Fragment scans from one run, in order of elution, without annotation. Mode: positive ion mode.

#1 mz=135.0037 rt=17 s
86.0964 : 9, 87.1005 : 4, 88.1062 : 2, 108.0739 : 4, 117.0687 : 3, 119.0181 : 2, 119.0312 : 2, 135.0044 : 100

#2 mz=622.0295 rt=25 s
203.0558 : 5, 212.9117 : 4, 213.0049 : 4, 227.9259 : 7, 234.9857 : 9, 245.9379 : 3, 265.9493 : 3, 288.9340 : 5, 289.9422 : 6, 352.9396 : 4, 373.9612 : 5, 393.9697 : 6, 415.9735 : 4, 455.9890 : 4, 475.9981 : 4, 477.9980 : 6, 540.0048 : 18, 622.0310 : 100

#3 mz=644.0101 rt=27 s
115.0947 : 17, 149.0213 : 15, 154.0844 : 18, 188.0678 : 18, 204.9263 : 16, 205.0596 : 21, 226.0418 : 20, 280.1021 : 24, 328.7747 : 17, 426.0338 : 15, 449.0280 : 20, 455.9413 : 17, 466.7859 : 17, 474.0163 : 16, 476.0869 : 18, 490.9620 : 20, 495.0458 : 16, 644.0073 : 100

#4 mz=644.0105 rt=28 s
80.9456 : 9, 154.0890 : 9, 176.0715 : 14, 200.0363 : 10, 203.0578 : 13, 204.0669 : 28, 210.0469 : 9, 226.0421 : 12, 329.0031 : 9, 349.9122 : 8, 351.9435 : 9, 361.0594 : 8, 431.0432 : 10, 484.1195 : 8, 494.8810 : 12, 582.9486 : 8, 605.0056 : 10, 644.0164 : 100

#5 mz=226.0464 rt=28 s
86.0939 : 15, 99.0429 : 19, 99.9690 : 16, 114.0620 : 25, 114.9571 : 30, 117.9867 : 16, 121.0842 : 20, 123.0426 : 37, 132.1046 : 17, 142.0852 : 24, 163.9436 : 13, 166.0892 : 34, 173.1288 : 15, 183.9814 : 15, 201.9868 : 11, 204.0111 : 14, 210.1987 : 21, 226.0480 : 100

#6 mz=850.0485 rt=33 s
176.0620 : 9, 212.9157 : 12, 227.9226 : 9, 231.0846 : 19, 262.9058 : 8, 299.9304 : 9, 319.9334 : 15, 321.9841 : 8, 409.9692 : 13, 422.0030 : 11, 461.9846 : 8, 621.0072 : 9, 634.0723 : 8, 695.9847 : 8, 697.2270 : 10, 807.9971 : 100, 809.0071 : 21, 850.0403 : 21

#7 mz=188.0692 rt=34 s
84.9621 : 10, 127.0779 : 12, 128.9563 : 13, 129.0728 : 13, 135.9061 : 12, 139.0365 : 16, 142.0821 : 10, 143.9967 : 12, 145.0758 : 12, 147.0194 : 11, 150.9905 : 6, 160.0041 : 23, 179.0107 : 5, 188.0687 : 100

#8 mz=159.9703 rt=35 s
97.9535 : 24, 97.9687 : 100, 100.0745 : 27, 102.0915 : 40, 114.9810 : 44, 117.9798 : 42, 118.9648 : 13, 122.0594 : 16, 128.0774 : 32, 128.9486 : 31, 130.9659 : 75, 131.0235 : 52, 132.9674 : 47, 140.9854 : 37, 141.0937 : 29, 141.9595 : 93, 142.9603 : 32, 146.9473 : 38

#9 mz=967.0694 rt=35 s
96.9252 : 6, 210.0530 : 4, 219.0139 : 5, 229.9225 : 6, 231.0817 : 8, 247.9310 : 6, 320.9209 : 6, 321.9249 : 4, 338.9458 : 6, 339.9461 : 5, 504.1197 : 4, 505.8816 : 6, 650.0386 : 7, 677.9852 : 11, 789.9531 : 5, 922.0073 : 100, 923.0165 : 21, 924.0253 : 7

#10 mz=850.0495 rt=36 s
154.0458 : 7, 211.9422 : 6, 227.9227 : 6, 228.9156 : 5, 245.9339 : 10, 257.0207 : 5, 290.9277 : 5, 301.8778 : 5, 322.9295 : 11, 490.9845 : 5, 508.0809 : 5, 524.0054 : 5, 605.0645 : 6, 726.5319 : 5, 736.4845 : 6, 808.0024 : 100, 808.9822 : 7, 809.0242 : 8

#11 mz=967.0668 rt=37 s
108.1169 : 7, 140.0659 : 6, 190.0441 : 6, 227.9247 : 10, 276.9064 : 8, 277.9334 : 6, 286.9628 : 6, 299.0607 : 6, 303.2223 : 6, 321.9366 : 12, 339.8998 : 6, 344.9373 : 10, 538.8887 : 6, 784.5679 : 11, 922.0071 : 100, 922.9375 : 6, 923.0322 : 21, 924.0063 : 9

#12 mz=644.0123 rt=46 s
132.9851 : 9, 133.9852 : 15, 164.9187 : 23, 308.0945 : 7, 308.7542 : 9, 378.3813 : 7, 384.9310 : 9, 422.4511 : 20, 460.7572 : 19, 460.9915 : 13, 465.0181 : 7, 476.7976 : 12, 497.0606 : 11, 507.0856 : 10, 513.8396 : 17, 570.7626 : 10, 572.2261 : 9, 644.0128 : 100

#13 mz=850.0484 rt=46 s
204.0531 : 12, 221.9525 : 10, 230.9278 : 11, 232.9220 : 13, 234.9639 : 12, 249.8979 : 13, 283.9865 : 11, 319.9809 : 11, 339.9477 : 13, 391.9840 : 11, 412.9331 : 11, 647.7604 : 13, 655.9802 : 13, 675.9930 : 15, 807.6581 : 14, 808.0009 : 100, 809.0063 : 38, 850.0408 : 31

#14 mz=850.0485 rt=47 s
76.9406 : 7, 166.0848 : 7, 167.9382 : 5, 175.0379 : 7, 210.9933 : 6, 259.9606 : 7, 287.0178 : 7, 380.9103 : 6, 485.8833 : 7, 496.9119 : 6, 588.9484 : 6, 646.0167 : 6, 675.9771 : 11, 693.9769 : 5, 807.9989 : 100, 808.9841 : 12, 809.9970 : 6, 850.0466 : 17

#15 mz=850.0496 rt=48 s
175.9898 : 6, 203.0547 : 9, 234.9648 : 10, 237.9480 : 6, 243.9668 : 6, 245.9411 : 8, 266.0114 : 8, 291.9513 : 6, 357.9443 : 6, 499.9803 : 11, 507.7460 : 6, 536.7593 : 7, 538.8485 : 7, 555.1339 : 6, 675.9684 : 6, 785.0677 : 8, 808.0004 : 100, 809.0004 : 15

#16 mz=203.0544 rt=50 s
81.0722 : 12, 84.9593 : 22, 97.9691 : 29, 118.9429 : 31, 136.9561 : 29, 141.9586 : 83, 142.9599 : 17, 144.0040 : 13, 145.0171 : 23, 145.0686 : 22, 159.9708 : 100, 160.9904 : 23, 163.0280 : 23, 177.9795 : 19, 179.0034 : 27, 179.0259 : 13, 181.0209 : 14, 203.0544 : 99

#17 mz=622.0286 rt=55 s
185.0359 : 3, 196.9644 : 3, 227.9178 : 4, 245.9336 : 3, 246.9182 : 3, 267.9423 : 4, 274.9327 : 3, 289.9411 : 8, 290.9168 : 3, 316.9563 : 3, 351.9377 : 3, 393.9661 : 4, 455.9917 : 5, 477.9792 : 4, 495.9995 : 4, 540.0074 : 10, 558.0163 : 4, 622.0291 : 100

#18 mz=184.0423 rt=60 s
84.9607 : 42, 86.9531 : 9, 88.9320 : 7, 97.9708 : 40, 102.9485 : 7, 107.9538 : 7, 112.9598 : 9, 113.9658 : 48, 131.9627 : 8, 133.0369 : 9, 136.9487 : 8, 141.9607 : 100, 143.9544 : 8, 159.9704 : 79, 160.9759 : 15, 163.0292 : 11, 166.0844 : 7, 184.0434 : 9

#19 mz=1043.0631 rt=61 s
122.0581 : 34, 123.0640 : 15, 127.0371 : 17, 140.0736 : 13, 210.0535 : 13, 223.1103 : 14, 231.0873 : 15, 252.9955 : 18, 426.0890 : 14, 481.8098 : 16, 627.9702 : 14, 676.8868 : 14, 790.0106 : 15, 808.8533 : 13, 811.6667 : 15, 922.0156 : 20, 943.9920 : 100, 944.9765 : 30

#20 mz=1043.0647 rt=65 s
119.0228 : 14, 123.0604 : 13, 127.0370 : 21, 210.0466 : 26, 298.8548 : 15, 313.0156 : 17, 433.9395 : 13, 487.4490 : 19, 492.9280 : 15, 514.1110 : 19, 572.7170 : 13, 650.1772 : 15, 657.4059 : 15, 899.9988 : 15, 922.0342 : 16, 943.9880 : 100, 945.0138 : 34, 1005.9806 : 17

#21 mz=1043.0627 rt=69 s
122.0586 : 14, 183.1028 : 6, 332.8545 : 7, 335.1660 : 6, 388.1927 : 8, 507.8322 : 8, 678.8497 : 8, 789.9737 : 11, 810.5602 : 7, 868.6750 : 6, 922.0048 : 11, 941.7037 : 6, 943.9974 : 100, 944.9962 : 16, 945.9808 : 7, 948.8503 : 8, 1026.0298 : 9, 1041.0466 : 6

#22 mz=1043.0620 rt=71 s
122.0594 : 60, 127.1334 : 23, 129.0534 : 17, 226.0176 : 13, 293.0876 : 14, 371.8072 : 13, 418.4357 : 12, 577.7043 : 9, 609.7490 : 9, 655.9620 : 9, 672.6691 : 11, 697.3008 : 15, 699.3077 : 12, 785.7693 : 10, 845.6497 : 12, 921.8571 : 13, 943.9937 : 100, 1005.9722 : 11

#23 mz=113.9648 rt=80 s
90.9364 : 12, 97.0283 : 8, 97.0669 : 12, 100.9443 : 11, 113.9651 : 100

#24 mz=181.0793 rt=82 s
86.9528 : 9, 90.9531 : 9, 96.9733 : 9, 97.0267 : 9, 97.9685 : 24, 113.9645 : 33, 131.9720 : 9, 134.9499 : 14, 139.9473 : 10, 141.9595 : 58, 142.9634 : 11, 147.0517 : 12, 155.1118 : 13, 157.9767 : 14, 159.9720 : 100, 165.0491 : 15, 177.9777 : 16, 181.0769 : 43

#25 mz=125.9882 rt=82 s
83.0495 : 8, 83.9394 : 14, 84.9611 : 100, 102.9708 : 16, 103.0247 : 18

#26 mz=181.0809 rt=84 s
83.0840 : 9, 92.8994 : 8, 112.9575 : 10, 113.9628 : 42, 118.0511 : 12, 122.0236 : 9, 122.0598 : 9, 123.0406 : 10, 126.0492 : 8, 130.9671 : 12, 137.0833 : 16, 138.0684 : 20, 139.0859 : 10, 141.9599 : 95, 152.9562 : 10, 159.9678 : 100, 165.1136 : 9, 169.0434 : 8

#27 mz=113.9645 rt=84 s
77.0773 : 11, 86.0357 : 7, 86.0595 : 7, 101.9321 : 5, 103.0212 : 8, 108.9642 : 9, 113.9656 : 100

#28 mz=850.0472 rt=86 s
125.9330 : 14, 175.0380 : 12, 188.0699 : 14, 205.1013 : 15, 206.0183 : 14, 227.9238 : 42, 229.9295 : 12, 233.9083 : 12, 317.9443 : 19, 322.9332 : 12, 340.0480 : 12, 377.0170 : 12, 403.0363 : 13, 660.0771 : 13, 696.0139 : 13, 705.1215 : 17, 808.0036 : 100, 850.0598 : 31

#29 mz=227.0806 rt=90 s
97.0289 : 12, 111.9741 : 9, 116.9605 : 13, 143.0451 : 14, 145.9285 : 10, 159.0135 : 8, 159.9630 : 8, 163.0094 : 12, 163.9441 : 13, 171.0096 : 10, 177.0527 : 11, 183.0443 : 9, 183.1731 : 11, 186.9637 : 15, 187.9612 : 8, 210.0580 : 16, 212.0941 : 8, 227.0822 : 100

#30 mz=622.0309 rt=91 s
125.9801 : 4, 146.0614 : 7, 188.0701 : 27, 205.0981 : 22, 227.0786 : 8, 261.0506 : 7, 265.9568 : 4, 287.9435 : 9, 289.9448 : 4, 331.9565 : 10, 376.0629 : 7, 414.0516 : 5, 457.9829 : 5, 477.9850 : 6, 540.0070 : 26, 558.0087 : 7, 590.2839 : 4, 622.0312 : 100

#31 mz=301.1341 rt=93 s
81.0722 : 15, 102.0907 : 33, 107.0830 : 17, 114.9499 : 15, 124.0814 : 36, 130.0573 : 49, 153.0380 : 14, 163.1213 : 15, 164.0962 : 19, 170.0618 : 25, 176.0496 : 64, 178.0434 : 15, 188.0712 : 16, 191.1233 : 17, 205.1009 : 27, 270.0947 : 100, 286.1220 : 17, 301.1304 : 46

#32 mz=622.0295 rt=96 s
188.0741 : 8, 205.1043 : 4, 206.0980 : 3, 227.0773 : 5, 228.9047 : 3, 229.9176 : 3, 265.9454 : 3, 331.9554 : 7, 345.0033 : 3, 351.9652 : 3, 393.9715 : 8, 413.9910 : 3, 455.9804 : 3, 475.9965 : 4, 477.9901 : 4, 540.0128 : 11, 558.0222 : 7, 622.0288 : 100

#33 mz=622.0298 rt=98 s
168.0005 : 5, 204.0176 : 3, 212.9193 : 4, 232.9242 : 4, 243.9402 : 4, 269.9390 : 7, 271.9252 : 3, 288.0340 : 3, 309.9633 : 3, 316.9468 : 7, 371.9808 : 4, 413.9787 : 5, 415.9728 : 3, 419.0699 : 4, 477.9885 : 5, 540.0036 : 12, 558.0045 : 7, 622.0316 : 100

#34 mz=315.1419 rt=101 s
176.0487 : 29, 176.0925 : 15, 193.0875 : 12, 210.0935 : 13, 210.1243 : 12, 216.1256 : 24, 224.1024 : 15, 226.0894 : 15, 227.1205 : 15, 236.0960 : 12, 239.1167 : 13, 251.1210 : 12, 252.1045 : 20, 253.1032 : 13, 255.1146 : 16, 268.0947 : 15, 280.0971 : 13, 315.1377 : 100

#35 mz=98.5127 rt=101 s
77.9987 : 17, 83.0512 : 4, 83.0936 : 14, 87.0047 : 13, 96.0103 : 100

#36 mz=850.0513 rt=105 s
207.9195 : 9, 256.9606 : 9, 275.8399 : 12, 277.0423 : 10, 299.9321 : 9, 381.9476 : 9, 420.7506 : 13, 460.9181 : 9, 461.0227 : 9, 471.9574 : 9, 508.8321 : 9, 636.1061 : 9, 656.9430 : 12, 716.0381 : 9, 780.0033 : 11, 808.0002 : 100, 809.0102 : 32, 850.0522 : 29

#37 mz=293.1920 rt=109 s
90.9455 : 5, 102.0919 : 28, 123.1183 : 29, 131.0884 : 6, 145.0499 : 9, 146.0539 : 5, 162.0823 : 5, 164.1432 : 5, 184.1691 : 6, 193.1417 : 32, 194.1564 : 5, 202.1118 : 18, 206.1504 : 9, 217.0678 : 5, 228.1225 : 7, 284.1919 : 5, 288.9937 : 6, 293.1948 : 100

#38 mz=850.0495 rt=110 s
135.0044 : 8, 203.0544 : 13, 227.9283 : 10, 310.0674 : 16, 339.9615 : 14, 346.0787 : 8, 356.8599 : 9, 372.0572 : 10, 443.1432 : 8, 472.1035 : 8, 478.9219 : 8, 616.4782 : 8, 654.2628 : 8, 658.9691 : 11, 807.9978 : 100, 809.0214 : 15, 825.6038 : 8, 850.0420 : 16

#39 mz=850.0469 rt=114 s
121.0786 : 7, 153.0291 : 8, 184.9850 : 7, 186.0871 : 9, 237.9392 : 10, 249.9022 : 7, 365.9364 : 10, 399.2164 : 9, 411.9399 : 8, 473.0599 : 7, 491.5709 : 8, 507.3954 : 9, 675.9922 : 7, 751.2152 : 8, 768.3492 : 8, 807.9991 : 100, 808.9932 : 22, 810.0062 : 8

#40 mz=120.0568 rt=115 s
79.0757 : 11, 92.0492 : 11, 94.0301 : 8, 99.0122 : 8, 103.1097 : 9, 108.0185 : 9, 113.9646 : 5, 114.9807 : 7, 120.0555 : 100

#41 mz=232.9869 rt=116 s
121.0285 : 11, 125.9377 : 4, 129.9775 : 6, 145.0056 : 15, 153.0290 : 19, 159.0880 : 11, 171.1048 : 5, 173.1183 : 8, 186.1453 : 11, 187.0652 : 12, 201.1444 : 10, 213.1089 : 11, 217.2000 : 8, 232.9889 : 100

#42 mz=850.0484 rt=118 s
173.9821 : 6, 175.9906 : 9, 227.9317 : 8, 232.9876 : 42, 233.9915 : 7, 245.9333 : 10, 250.9210 : 10, 430.9778 : 8, 438.0251 : 6, 442.9879 : 19, 451.9505 : 6, 666.9847 : 7, 675.9821 : 14, 782.0524 : 8, 789.9866 : 7, 808.0005 : 100, 809.0106 : 18, 850.0408 : 12

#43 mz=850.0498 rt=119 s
185.9502 : 9, 232.9345 : 7, 232.9857 : 31, 243.9353 : 6, 317.9425 : 7, 359.9472 : 10, 383.2024 : 6, 420.9997 : 10, 442.9823 : 17, 452.9244 : 7, 505.2211 : 8, 543.9600 : 10, 664.9615 : 7, 672.4893 : 7, 675.9883 : 7, 808.0025 : 100, 808.9995 : 7, 850.0544 : 12

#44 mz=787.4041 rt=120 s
153.0577 : 15, 159.0270 : 18, 184.1730 : 34, 216.1240 : 33, 232.9839 : 16, 251.0073 : 14, 284.1739 : 14, 295.0079 : 13, 306.9731 : 20, 353.0292 : 15, 373.9857 : 13, 392.9791 : 14, 447.1439 : 14, 572.0211 : 14, 599.4028 : 100, 600.3986 : 45, 660.0856 : 13, 767.2747 : 18

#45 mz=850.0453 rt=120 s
181.0064 : 7, 227.9239 : 15, 232.9869 : 46, 299.9285 : 6, 308.0923 : 6, 392.9266 : 7, 429.9474 : 7, 471.9640 : 6, 472.9420 : 7, 543.9661 : 7, 583.9540 : 7, 604.9625 : 6, 664.9813 : 9, 737.6998 : 8, 808.0021 : 100, 808.9898 : 7, 817.5308 : 6, 850.0564 : 21

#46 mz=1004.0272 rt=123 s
232.9920 : 10, 244.0833 : 6, 306.8629 : 7, 375.2126 : 8, 385.9503 : 9, 402.8680 : 6, 439.9443 : 7, 458.0770 : 6, 514.8209 : 6, 575.6008 : 5, 592.8462 : 6, 603.2411 : 6, 685.9675 : 9, 943.8909 : 6, 943.9958 : 100, 944.9962 : 34, 946.5260 : 7, 989.9577 : 6

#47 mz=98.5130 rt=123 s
86.0093 : 19, 87.0052 : 100, 88.0258 : 21, 96.0101 : 39

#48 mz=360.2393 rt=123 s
94.0678 : 9, 123.1160 : 12, 138.0220 : 6, 146.1156 : 18, 169.0196 : 8, 180.1039 : 8, 197.0430 : 6, 208.9928 : 10, 212.0953 : 10, 217.0101 : 10, 220.1172 : 9, 235.0492 : 8, 243.0574 : 8, 244.0366 : 10, 247.0473 : 9, 249.0076 : 7, 305.9112 : 7, 360.2398 : 100

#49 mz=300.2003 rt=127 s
84.0787 : 4, 99.0461 : 4, 102.0922 : 7, 115.0418 : 8, 123.1193 : 9, 126.0592 : 3, 128.1073 : 4, 143.0943 : 3, 145.0459 : 4, 178.0395 : 3, 193.1410 : 47, 202.1055 : 9, 203.1123 : 3, 204.1205 : 3, 216.1223 : 13, 217.1243 : 3, 226.0331 : 4, 300.2015 : 100

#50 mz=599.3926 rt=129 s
202.1083 : 24, 221.0503 : 8, 232.8553 : 9, 298.2040 : 23, 301.0762 : 12, 302.2006 : 23, 317.1638 : 10, 317.8793 : 9, 324.2752 : 8, 335.0054 : 10, 385.2672 : 11, 416.2277 : 9, 467.7976 : 8, 510.9054 : 8, 547.0392 : 8, 551.5440 : 8, 576.3348 : 10, 599.3915 : 100

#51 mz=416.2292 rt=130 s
81.0677 : 5, 123.1135 : 7, 159.0647 : 13, 160.0684 : 5, 162.9901 : 6, 202.1102 : 9, 216.1271 : 34, 232.0957 : 6, 269.9040 : 5, 270.8866 : 5, 277.1043 : 6, 281.0807 : 7, 321.9460 : 5, 341.1479 : 5, 354.0083 : 5, 357.1753 : 4, 374.0506 : 5, 416.2328 : 100

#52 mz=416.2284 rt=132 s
84.0806 : 10, 123.1164 : 12, 139.0021 : 8, 145.0517 : 6, 177.0198 : 6, 202.1116 : 92, 203.1162 : 7, 217.1289 : 8, 228.0216 : 6, 228.1188 : 8, 245.0716 : 7, 246.8980 : 8, 268.9065 : 6, 326.1355 : 7, 332.9633 : 7, 340.1935 : 7, 357.3314 : 8, 416.2289 : 100

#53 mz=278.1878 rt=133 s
93.0728 : 10, 102.0914 : 12, 118.9204 : 11, 123.1072 : 25, 160.0667 : 11, 171.1258 : 64, 184.1362 : 17, 191.0249 : 17, 191.0801 : 11, 212.1638 : 15, 216.1173 : 22, 219.1008 : 17, 233.1357 : 12, 237.1137 : 15, 251.2170 : 16, 258.1651 : 21, 259.1620 : 11, 278.1894 : 100

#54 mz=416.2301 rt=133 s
89.0647 : 19, 140.0602 : 13, 145.0497 : 27, 177.0242 : 14, 177.1003 : 13, 192.9787 : 14, 202.1030 : 27, 215.0357 : 13, 228.1214 : 12, 231.9182 : 15, 236.9979 : 12, 250.0141 : 17, 264.9139 : 13, 278.0266 : 13, 293.2132 : 16, 320.1158 : 14, 390.9287 : 13, 416.2264 : 100

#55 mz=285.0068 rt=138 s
117.0580 : 19, 130.0650 : 4, 141.0559 : 3, 143.0726 : 11, 158.0841 : 4, 209.9902 : 3, 223.9733 : 20, 224.9707 : 3, 225.9691 : 35, 226.9764 : 5, 239.0000 : 3, 265.9825 : 20, 266.9853 : 7, 267.9805 : 100, 268.9834 : 9, 269.9838 : 3, 283.1159 : 4, 285.0051 : 11

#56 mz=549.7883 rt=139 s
110.0747 : 17, 113.9625 : 16, 133.9769 : 13, 159.0912 : 30, 216.1056 : 17, 250.9086 : 15, 366.9487 : 14, 368.9654 : 15, 453.9762 : 14, 498.4929 : 17, 507.4920 : 25, 508.0052 : 14, 519.0115 : 16, 526.5104 : 37, 527.0055 : 35, 527.4972 : 23, 538.5043 : 21, 549.7911 : 100

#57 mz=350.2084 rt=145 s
115.0457 : 10, 123.1155 : 29, 143.0684 : 13, 143.0970 : 60, 166.9451 : 12, 172.0132 : 14, 184.1349 : 13, 197.0137 : 8, 202.1100 : 16, 216.1269 : 58, 223.9903 : 10, 243.1507 : 64, 250.1574 : 41, 251.1610 : 10, 259.9875 : 12, 284.1890 : 10, 293.2443 : 12, 350.2082 : 100

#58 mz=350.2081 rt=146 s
123.1158 : 12, 145.0505 : 11, 159.0245 : 7, 178.9193 : 8, 202.1089 : 31, 203.0769 : 7, 204.0535 : 9, 209.1364 : 10, 216.1232 : 9, 241.0061 : 7, 243.1454 : 54, 245.1519 : 7, 247.0698 : 7, 250.1532 : 17, 279.0126 : 8, 280.9988 : 7, 345.0201 : 10, 350.2087 : 100

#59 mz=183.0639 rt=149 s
89.9408 : 4, 95.0512 : 3, 97.9704 : 10, 112.9585 : 4, 113.9641 : 12, 116.0303 : 4, 119.0857 : 4, 125.9602 : 4, 130.9690 : 3, 139.1147 : 5, 141.9592 : 44, 150.0168 : 5, 159.9684 : 17, 161.9725 : 4, 164.0232 : 4, 164.1112 : 3, 179.0179 : 4, 183.0635 : 100

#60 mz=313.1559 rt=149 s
120.0802 : 100, 128.9888 : 13, 148.0437 : 14, 149.0135 : 13, 157.0891 : 14, 166.0854 : 29, 170.9977 : 12, 186.9195 : 14, 225.0873 : 13, 231.0530 : 20, 242.9319 : 18, 252.0594 : 14, 257.2514 : 24, 267.1383 : 17, 268.1569 : 12, 299.1023 : 14, 311.1080 : 15, 311.1464 : 31

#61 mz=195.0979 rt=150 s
108.0570 : 33, 109.1069 : 36, 109.1227 : 29, 111.9705 : 43, 113.9658 : 24, 114.9530 : 39, 124.0855 : 30, 138.0645 : 24, 139.0166 : 23, 151.1092 : 90, 153.0460 : 29, 154.1278 : 100, 157.9975 : 44, 165.0895 : 41, 172.9790 : 30, 173.0594 : 32, 175.1088 : 33, 177.0894 : 32

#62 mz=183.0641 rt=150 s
84.9617 : 3, 88.9318 : 4, 97.9709 : 9, 109.0653 : 3, 111.9496 : 4, 115.9424 : 3, 123.0313 : 3, 141.9598 : 24, 142.9648 : 3, 143.0552 : 4, 149.0811 : 5, 156.0550 : 4, 156.1365 : 6, 159.9683 : 28, 161.0172 : 3, 165.0930 : 3, 177.9817 : 3, 183.0632 : 100

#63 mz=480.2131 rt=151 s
152.0693 : 15, 194.0839 : 15, 197.1110 : 7, 212.0959 : 10, 224.0928 : 6, 225.1059 : 21, 227.1186 : 6, 267.1117 : 7, 270.1048 : 6, 285.1233 : 16, 286.1217 : 14, 303.1499 : 6, 315.1477 : 11, 357.1639 : 17, 375.1738 : 13, 385.1579 : 12, 435.1967 : 6, 480.2148 : 100

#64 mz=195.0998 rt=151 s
82.9464 : 33, 91.9731 : 44, 109.0636 : 34, 111.9752 : 38, 113.9511 : 25, 121.0318 : 56, 123.0808 : 38, 135.0456 : 31, 136.1146 : 17, 137.0951 : 50, 138.0584 : 28, 149.0217 : 18, 152.0760 : 28, 152.9656 : 29, 154.1176 : 100, 160.0665 : 28, 171.0283 : 33, 179.1082 : 37

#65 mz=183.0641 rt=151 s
81.0706 : 3, 84.9629 : 7, 102.9492 : 5, 109.0655 : 4, 123.0790 : 4, 131.9738 : 4, 140.0669 : 3, 141.9606 : 35, 156.1360 : 5, 159.9695 : 37, 162.0025 : 4, 162.0350 : 4, 163.9408 : 4, 164.9874 : 3, 165.0533 : 4, 167.1049 : 4, 177.9781 : 6, 183.0636 : 100

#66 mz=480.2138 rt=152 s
152.0722 : 9, 189.0969 : 8, 194.0821 : 14, 203.0724 : 13, 222.0919 : 7, 225.1078 : 11, 267.1107 : 15, 268.1205 : 7, 272.1324 : 7, 285.1253 : 21, 286.1279 : 9, 287.1298 : 11, 304.1537 : 10, 357.1635 : 12, 384.7769 : 6, 385.1547 : 8, 463.1827 : 7, 480.2146 : 100

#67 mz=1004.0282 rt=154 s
126.0522 : 11, 176.0732 : 10, 326.1596 : 10, 386.8354 : 9, 428.9654 : 9, 481.2878 : 12, 492.7541 : 16, 528.7325 : 10, 532.8875 : 13, 540.7622 : 12, 635.5405 : 10, 724.0040 : 14, 751.0497 : 13, 758.3297 : 11, 903.0703 : 9, 943.9937 : 100, 944.9865 : 11, 945.0281 : 16

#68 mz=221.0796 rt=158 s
90.0579 : 10, 105.0679 : 10, 128.0624 : 13, 131.0009 : 9, 134.0690 : 14, 140.9980 : 9, 149.0084 : 9, 160.9922 : 9, 180.9479 : 17, 182.9639 : 7, 197.0091 : 18, 197.0791 : 14, 201.0139 : 10, 209.0090 : 14, 215.0206 : 14, 219.1102 : 5, 221.0786 : 100

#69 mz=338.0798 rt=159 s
86.0930 : 9, 130.0615 : 8, 132.1000 : 11, 142.0670 : 7, 159.0937 : 15, 168.0753 : 7, 210.0044 : 8, 238.0528 : 69, 241.1725 : 10, 251.0826 : 7, 253.9788 : 8, 264.0366 : 33, 277.1422 : 9, 278.9987 : 10, 307.1730 : 10, 319.6951 : 7, 330.0423 : 8, 338.0804 : 100

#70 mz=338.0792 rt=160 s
85.9652 : 6, 86.0971 : 7, 110.0713 : 5, 123.0233 : 5, 132.0994 : 6, 137.0864 : 6, 139.0374 : 5, 151.1115 : 7, 175.0427 : 7, 185.1121 : 5, 198.0930 : 5, 209.0769 : 5, 238.0517 : 68, 239.0567 : 11, 261.1580 : 5, 264.0367 : 22, 277.1419 : 8, 338.0813 : 100

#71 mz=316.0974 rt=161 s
109.1078 : 18, 131.0645 : 78, 139.0382 : 100, 147.0595 : 14, 154.9458 : 11, 163.0060 : 12, 207.1591 : 11, 213.9246 : 17, 218.8972 : 15, 226.0402 : 13, 229.0471 : 16, 241.0516 : 13, 252.0605 : 11, 254.9929 : 11, 270.1031 : 22, 273.0052 : 13, 307.2035 : 13, 316.0972 : 97

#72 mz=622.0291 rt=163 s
124.0006 : 3, 129.1023 : 5, 180.0327 : 4, 211.9633 : 3, 287.9473 : 4, 289.9425 : 4, 331.9550 : 4, 349.9650 : 4, 371.7066 : 3, 373.9633 : 3, 393.9761 : 7, 422.5009 : 3, 455.9879 : 8, 485.5801 : 4, 540.0103 : 17, 541.0056 : 3, 558.0193 : 5, 622.0312 : 100

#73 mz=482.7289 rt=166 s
86.0973 : 28, 110.0706 : 29, 132.0968 : 17, 170.0779 : 13, 173.0839 : 14, 228.1239 : 11, 238.1594 : 13, 282.0728 : 12, 284.1093 : 10, 289.7864 : 13, 322.1653 : 11, 380.0381 : 13, 390.9829 : 12, 399.1700 : 19, 419.1008 : 10, 433.1320 : 11, 452.2234 : 12, 482.7256 : 100

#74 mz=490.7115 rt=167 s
114.0669 : 10, 130.0714 : 14, 218.0171 : 12, 226.9621 : 15, 255.0641 : 16, 268.0562 : 12, 299.9183 : 10, 340.0681 : 10, 345.1885 : 11, 352.1048 : 11, 363.1224 : 10, 372.8257 : 10, 376.1575 : 10, 376.1937 : 11, 434.1555 : 17, 445.7368 : 13, 481.6583 : 11, 490.7087 : 100

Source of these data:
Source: Homo sapiens
Acquired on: maXis 4G
Preparation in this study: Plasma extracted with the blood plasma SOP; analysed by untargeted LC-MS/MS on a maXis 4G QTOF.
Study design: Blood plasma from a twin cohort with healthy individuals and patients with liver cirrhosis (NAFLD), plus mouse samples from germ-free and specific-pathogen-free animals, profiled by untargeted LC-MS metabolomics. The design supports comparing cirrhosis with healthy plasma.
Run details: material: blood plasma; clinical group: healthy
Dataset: Nobel twin study blood plasma
